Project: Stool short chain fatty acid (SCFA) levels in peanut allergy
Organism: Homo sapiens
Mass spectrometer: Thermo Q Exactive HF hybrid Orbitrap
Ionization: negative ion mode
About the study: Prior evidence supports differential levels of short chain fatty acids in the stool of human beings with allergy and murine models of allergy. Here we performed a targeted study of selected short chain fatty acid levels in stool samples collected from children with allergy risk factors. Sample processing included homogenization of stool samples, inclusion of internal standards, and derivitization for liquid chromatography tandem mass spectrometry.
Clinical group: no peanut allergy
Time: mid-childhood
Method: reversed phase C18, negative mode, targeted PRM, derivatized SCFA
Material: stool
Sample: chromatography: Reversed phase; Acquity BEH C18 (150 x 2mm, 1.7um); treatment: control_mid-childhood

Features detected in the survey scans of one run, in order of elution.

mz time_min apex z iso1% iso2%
173.0445 5.24 8.3e3 - - -
184.8887 5.25 7.6e3 - - -
295.0252 5.25 6.8e3 - - -
169.8325 5.25 1.0e4 - - -
433.8361 5.25 8.3e3 - - -
430.9278 5.25 6.5e3 - - -
314.8731 5.25 6.1e3 - - -
174.9970 5.26 1.6e4 - - -
355.8546 5.26 8.2e3 - - -
191.9309 5.26 7.1e3 - - -
184.8943 5.26 6.5e3 - - -
198.9218 5.27 8.2e3 - - -
469.9125 5.27 6.1e3 - - -
201.9052 5.28 8.0e3 - - -
312.8752 5.28 7.6e3 - - -
164.8350 5.28 7.5e3 - - -
313.8801 5.28 6.2e3 - - -
400.9088 5.28 8.6e3 - - -
377.8570 5.28 8.5e3 - - -
231.0868 5.28 7.6e3 - - -
341.9051 5.28 7.3e3 - - -
292.9000 5.28 6.5e3 - - -
178.8777 5.28 6.3e3 - - -
199.8041 5.28 6.1e3 - - -
282.0728 5.29 1.2e4 - - -
369.8604 5.29 7.9e3 - - -
239.8960 5.29 7.3e3 - - -
174.9330 5.29 6.5e3 - - -
282.9531 5.29 6.3e3 - - -
258.8916 5.29 8.5e3 - - -
183.9135 5.29 7.4e3 - - -
213.0372 5.29 7.3e3 - - -
217.0710 5.30 6.8e3 - - -
309.8560 5.30 6.7e3 - - -
152.9242 5.30 6.4e3 - - -
373.9046 5.31 9.4e3 - - -
210.9828 5.31 9.2e3 - - -
162.9071 5.31 7.7e3 - - -
273.9229 5.31 7.1e3 - - -
333.8770 5.31 6.5e3 - - -
186.9113 5.31 6.7e3 - - -
272.8799 5.32 8.6e3 - - -
289.8898 5.32 7.4e3 - - -
320.8904 5.32 6.4e3 - - -
168.9475 5.32 7.8e3 - - -
333.9147 5.32 7.4e3 - - -
180.9302 5.32 6.6e3 - - -
321.9420 5.33 8.5e3 - - -
388.8735 5.33 8.3e3 - - -
196.8841 5.33 7.6e3 - - -
213.0761 5.33 6.8e3 - - -
191.9304 5.33 6.6e3 - - -
225.0612 5.33 6.1e3 - - -
470.8855 5.33 8.6e3 - - -
163.9402 5.33 8.2e3 - - -
452.8713 5.33 7.2e3 - - -
295.0253 5.33 6.5e3 - - -
387.8757 5.34 8.2e3 - - -
158.8917 5.34 7.3e3 - - -
203.0916 5.34 7.2e3 - - -
168.8351 5.34 7.2e3 - - -
233.9175 5.34 7.7e3 - - -
417.9247 5.34 7.5e3 - - -
198.8847 5.34 7.2e3 - - -
168.9466 5.34 6.4e3 - - -
350.1830 5.35 6.8e3 - - -
304.0893 5.35 1.4e4 - - -
322.8925 5.35 8.4e3 - - -
352.9116 5.35 8.2e3 - - -
216.8885 5.35 7.9e3 - - -
423.8426 5.35 6.6e3 - - -
234.1574 5.35 8.3e3 - - -
194.9361 5.35 7.2e3 - - -
243.9171 5.35 6.8e3 - - -
238.0826 5.36 9.8e3 - - -
164.8944 5.36 6.8e3 - - -
182.9763 5.36 2.1e4 - - -
365.8486 5.36 6.9e3 - - -
187.8878 5.37 7.9e3 - - -
196.9210 5.37 7.5e3 - - -
191.9296 5.37 6.1e3 - - -
301.0705 5.37 9.3e3 - - -
314.8732 5.37 6.5e3 - - -
328.0894 5.38 2.0e4 - - -
259.8158 5.38 7.9e3 - - -
204.9658 5.38 7.0e3 - - -
288.9142 5.38 9.2e3 - - -
237.9555 5.38 8.5e3 - - -
187.0061 5.38 8.4e3 - - -
242.8744 5.38 8.0e3 - - -
213.0761 5.38 6.4e3 - - -
290.0527 5.39 2.7e4 - - -
165.8932 5.39 7.4e3 - - -
174.9330 5.39 7.2e3 - - -
169.9442 5.39 6.5e3 - - -
460.8564 5.39 7.3e3 - - -
151.0388 5.39 8.1e3 - - -
271.1184 5.39 7.5e3 - - -
196.8841 5.39 6.8e3 - - -
332.9156 5.40 8.8e3 - - -
168.9465 5.40 8.1e3 - - -
317.9215 5.40 6.4e3 - - -
207.9752 5.40 6.3e3 - - -
306.8769 5.40 8.3e3 - - -
173.0445 5.40 6.6e3 - - -
183.9134 5.40 6.1e3 - - -
215.0665 5.41 6.9e3 - - -
257.0484 5.41 7.6e3 - - -
390.8914 5.41 6.5e3 - - -
233.9174 5.41 6.5e3 - - -
184.8887 5.41 6.4e3 - - -
278.9369 5.42 6.8e3 - - -
350.9233 5.42 6.4e3 - - -
239.8960 5.43 9.3e3 - - -
297.1525 5.44 6.2e3 - - -
362.8745 5.44 1.1e4 - - -
366.8743 5.45 6.6e3 - - -
385.9386 5.45 6.4e3 - - -
173.9360 5.45 6.2e3 - - -
207.0113 5.45 1.7e4 - - -
191.9302 5.45 8.3e3 - - -
312.9349 5.45 8.3e3 - - -
469.9123 5.45 6.7e3 - - -
299.8502 5.45 6.4e3 - - -
174.9965 5.46 1.8e4 - - -
187.9104 5.46 8.3e3 - - -
417.9245 5.46 6.7e3 - - -
198.9218 5.46 6.5e3 - - -
322.9556 5.46 2.8e4 - - -
321.9657 5.46 1.4e4 - - -
251.9014 5.46 8.3e3 - - -
308.9115 5.46 7.4e3 - - -
394.9375 5.46 7.3e3 - - -
462.8784 5.46 6.8e3 - - -
313.8800 5.46 6.5e3 - - -
322.0440 5.47 2.7e4 - - -
338.0602 5.47 2.3e4 - - -
436.9770 5.47 1.4e4 - - -
340.8765 5.47 9.3e3 - - -
358.9610 5.47 8.4e3 - - -
384.8620 5.47 8.2e3 - - -
274.9599 5.47 6.2e3 - - -
368.9895 5.47 2.6e4 - - -
282.0259 5.47 2.2e4 - - -
152.0453 5.47 9.1e3 - - -
301.0746 5.47 9.0e3 - - -
356.8302 5.47 7.8e3 - - -
354.0252 5.48 2.2e4 - - -
293.0580 5.48 2.0e4 - - -
322.0348 5.48 1.1e4 - - -
158.8917 5.48 6.8e3 - - -
174.9967 5.48 1.6e4 - - -
323.9634 5.48 9.1e3 - - -
285.0976 5.48 7.5e3 - - -
460.0281 5.48 6.6e3 - - -
320.8904 5.49 7.1e3 - - -
174.9329 5.49 6.8e3 - - -
341.9051 5.49 7.0e3 - - -
424.9110 5.49 6.8e3 - - -
323.8999 5.50 8.2e3 - - -
273.1340 5.50 6.5e3 - - -
231.8626 5.50 9.6e3 - - -
273.9230 5.50 8.4e3 - - -
317.1236 5.50 6.3e3 - - -
159.1014 5.51 8.4e3 - - -
152.9242 5.51 7.5e3 - - -
216.8885 5.51 6.7e3 - - -
284.9060 5.51 6.4e3 - - -
161.0444 5.51 6.2e3 - - -
239.0919 5.51 8.0e3 - - -
271.9068 5.51 6.5e3 - - -
194.9362 5.51 6.3e3 - - -
278.0179 5.52 8.3e3 - - -
182.0446 5.52 1.3e4 - - -
195.0629 5.52 7.6e3 - - -
392.9511 5.52 7.2e3 - - -
184.8887 5.52 7.2e3 - - -
196.9210 5.52 6.9e3 - - -
258.8916 5.52 6.7e3 - - -
208.9161 5.52 6.4e3 - - -
390.8739 5.53 8.0e3 - - -
280.9267 5.53 7.1e3 - - -
324.9635 5.53 6.7e3 - - -
384.8619 5.53 8.2e3 - - -
168.9474 5.53 7.1e3 - - -
304.9060 5.54 1.6e4 - - -
165.9295 5.54 8.0e3 - - -
277.9394 5.54 8.2e3 - - -
377.8570 5.54 7.0e3 - - -
259.1183 5.54 6.9e3 - - -
278.9294 5.55 2.2e4 - - -
181.0374 5.55 2.1e4 - - -
314.9348 5.55 1.2e4 - - -
294.0340 5.55 1.1e4 - - -
217.0207 5.55 7.6e3 - - -
462.8784 5.55 7.5e3 - - -
387.8757 5.55 6.5e3 - - -
390.8915 5.55 6.5e3 - - -
199.0015 5.55 6.3e3 - - -
166.9601 5.55 6.1e3 - - -
174.9142 5.55 1.8e4 - - -
178.0248 5.55 9.7e3 - - -
272.8799 5.55 8.5e3 - - -
187.8878 5.55 8.0e3 - - -
162.9071 5.55 8.0e3 - - -
203.0916 5.55 7.6e3 - - -
366.8743 5.56 7.6e3 - - -
430.9278 5.56 7.1e3 - - -
284.9155 5.56 6.5e3 - - -
152.8824 5.56 6.3e3 - - -
306.9029 5.56 1.1e4 - - -
291.8741 5.56 8.7e3 - - -
239.8960 5.56 8.1e3 - - -
203.8435 5.56 7.8e3 - - -
469.9124 5.56 7.5e3 - - -
333.8770 5.56 6.9e3 - - -
246.9229 5.56 7.7e3 - - -
213.8724 5.57 7.6e3 - - -
301.0786 5.57 2.1e4 - - -
239.9345 5.57 8.9e3 - - -
345.8637 5.57 8.4e3 - - -
356.8301 5.57 6.4e3 - - -
239.0862 5.58 1.3e4 - - -
310.0208 5.58 8.4e3 - - -
314.0990 5.58 7.9e3 - - -
151.0388 5.58 6.9e3 - - -
259.8157 5.58 6.5e3 - - -
217.1073 5.58 1.3e4 - - -
186.9112 5.58 7.9e3 - - -
319.8886 5.58 7.6e3 - - -
196.9209 5.58 7.0e3 - - -
320.0495 5.59 2.6e4 - - -
174.9959 5.59 1.8e4 - - -
181.0150 5.59 1.2e4 - - -
181.9308 5.59 7.2e3 - - -
173.0445 5.59 7.0e3 - - -
417.9245 5.59 6.7e3 - - -
356.9235 5.59 1.1e4 - - -
158.8917 5.59 7.5e3 - - -
213.0372 5.59 7.4e3 - - -
284.9060 5.59 7.0e3 - - -
219.8447 5.59 7.0e3 - - -
312.8751 5.59 6.7e3 - - -
169.8326 5.60 9.3e3 - - -
187.0602 5.60 8.4e3 - - -
324.9421 5.60 7.6e3 - - -
168.8351 5.60 6.4e3 - - -
345.9012 5.61 9.2e3 - - -
430.9278 5.61 6.9e3 - - -
150.8854 5.61 6.3e3 - - -
385.9385 5.61 8.3e3 - - -
196.8937 5.61 7.4e3 - - -
257.0485 5.61 7.1e3 - - -
261.8505 5.62 7.2e3 - - -
470.8854 5.63 7.1e3 - - -
213.0760 5.63 6.5e3 - - -
164.8350 5.63 6.1e3 - - -
346.1151 5.63 2.0e4 - - -
174.9958 5.63 1.6e4 - - -
258.8915 5.63 6.9e3 - - -
301.9051 5.63 6.8e3 - - -
314.8732 5.63 6.3e3 - - -
388.8733 5.64 6.8e3 - - -
271.0642 5.65 1.7e4 - - -
184.8887 5.65 6.6e3 - - -
273.0627 5.65 1.2e4 - - -
384.8619 5.65 8.8e3 - - -
291.8646 5.65 7.7e3 - - -
306.8582 5.66 7.2e3 - - -
312.9348 5.66 6.9e3 - - -
165.8932 5.66 7.9e3 - - -
355.8547 5.66 7.8e3 - - -
301.0746 5.66 9.0e3 - - -
238.8704 5.66 8.1e3 - - -
247.8896 5.66 6.4e3 - - -
352.9116 5.67 7.2e3 - - -
270.1252 5.68 2.5e4 - - -
358.8605 5.68 1.5e4 - - -
196.8938 5.68 8.7e3 - - -
209.9182 5.68 1.1e4 - - -
462.8784 5.68 1.1e4 - - -
366.8743 5.68 8.6e3 - - -
165.9295 5.68 7.8e3 - - -
237.9555 5.68 7.5e3 - - -
246.9229 5.68 7.1e3 - - -
271.9067 5.68 7.1e3 - - -
277.0016 5.69 1.1e4 - - -
433.8362 5.69 7.3e3 - - -
199.0752 5.69 1.7e4 - - -
282.9531 5.69 9.0e3 - - -
222.9187 5.69 8.9e3 - - -
188.8866 5.69 8.1e3 - - -
259.9089 5.69 7.8e3 - - -
369.8602 5.69 7.1e3 - - -
333.8770 5.69 6.9e3 - - -
294.8845 5.70 1.8e4 - - -
452.8713 5.70 1.2e4 - - -
213.0372 5.70 8.1e3 - - -
218.9695 5.70 1.2e4 - - -
186.1125 5.70 9.7e3 - - -
295.0252 5.70 9.0e3 - - -
245.8924 5.70 7.4e3 - - -
297.1524 5.71 1.4e4 - - -
176.8162 5.71 1.3e4 - - -
296.9715 5.71 1.3e4 - - -
175.0601 5.71 1.0e4 - - -
470.8854 5.71 1.0e4 - - -
197.8067 5.71 9.6e3 - - -
237.0530 5.71 1.3e4 - - -
384.8745 5.71 1.1e4 - - -
266.9941 5.71 9.5e3 - - -
368.9188 5.71 9.4e3 - - -
271.1184 5.71 9.2e3 - - -
320.8904 5.71 8.8e3 - - -
174.9138 5.71 1.9e4 - - -
218.9336 5.71 1.7e4 - - -
308.9114 5.71 1.2e4 - - -
323.8999 5.71 1.1e4 - - -
159.9640 5.71 9.6e3 - - -
390.8917 5.71 8.7e3 - - -
402.8981 5.72 2.6e4 - - -
160.9136 5.72 2.1e4 - - -
294.9738 5.72 1.9e4 - - -
384.8931 5.72 1.4e4 - - -
187.8877 5.72 1.2e4 - - -
450.0705 5.72 1.2e4 - - -
400.9086 5.72 1.1e4 - - -
181.0799 5.72 8.1e3 - - -
312.9348 5.72 8.1e3 - - -
407.9899 5.72 1.9e4 - - -
231.0301 5.72 1.7e4 - - -
314.9236 5.72 1.5e4 - - -
278.9995 5.72 1.4e4 - - -
174.0009 5.72 1.4e4 - - -
292.9863 5.72 1.4e4 - - -
240.9242 5.72 1.1e4 - - -
209.0118 5.72 1.1e4 - - -
259.0649 5.72 1.1e4 - - -
317.9507 5.73 2.2e4 - - -
185.0056 5.73 2.1e4 - - -
234.0426 5.73 1.7e4 - - -
180.9289 5.73 1.4e4 - - -
399.9565 5.73 1.9e4 - - -
236.0461 5.73 1.9e4 - - -
261.0682 5.73 1.8e4 - - -
277.0938 5.73 1.7e4 - - -
155.8729 5.73 1.6e4 - - -
292.0241 5.73 1.5e4 - - -
288.9719 5.73 1.3e4 - - -
150.0184 5.73 1.2e4 - - -
345.9010 5.73 1.0e4 - - -
179.0643 5.73 9.8e3 - - -
319.8887 5.73 7.8e3 - - -
266.0663 5.74 2.5e4 - - -
364.8772 5.74 1.9e4 - - -
333.9661 5.74 1.8e4 - - -
333.0504 5.74 1.7e4 - - -
197.8112 5.74 1.4e4 - - -
273.0977 5.74 1.3e4 - - -
181.0150 5.74 1.3e4 - - -
262.0753 5.74 1.2e4 - - -
312.8845 5.74 1.1e4 - - -
411.8540 5.74 8.9e3 - - -
384.8840 5.74 2.5e4 - - -
318.9214 5.74 2.2e4 - - -
174.9960 5.74 2.2e4 - - -
312.0718 5.74 1.7e4 - - -
196.3427 5.74 1.2e4 - - -
224.4803 5.74 1.2e4 - - -
329.1541 5.74 1.2e4 - - -
320.9184 5.74 1.1e4 - - -
235.1132 5.74 1.1e4 - - -
372.9955 5.75 2.5e4 - - -
246.9358 5.75 2.5e4 - - -
313.1229 5.75 1.8e4 - - -
210.9363 5.75 1.7e4 - - -
178.8142 5.75 1.7e4 - - -
324.1196 5.75 1.7e4 - - -
300.9960 5.75 1.6e4 - - -
235.9901 5.75 1.1e4 - - -
297.9613 5.75 1.1e4 - - -
298.8869 5.75 2.2e4 - - -
430.1133 5.75 2.1e4 - - -
328.9503 5.75 1.9e4 - - -
432.1387 5.75 1.9e4 - - -
272.8984 5.75 1.8e4 - - -
180.9291 5.75 1.4e4 - - -
239.0918 5.75 1.2e4 - - -
227.0529 5.75 1.1e4 - - -
474.9537 5.75 1.0e4 - - -
477.9726 5.76 2.2e4 - - -
425.0979 5.76 1.5e4 - - -
389.1211 5.76 1.4e4 - - -
360.8573 5.76 1.3e4 - - -
295.9817 5.76 1.2e4 - - -
172.8668 5.76 1.2e4 - - -
225.0068 5.76 1.2e4 - - -
333.9144 5.76 9.5e3 - - -
464.8685 5.76 9.4e3 - - -
206.0560 5.76 2.6e4 - - -
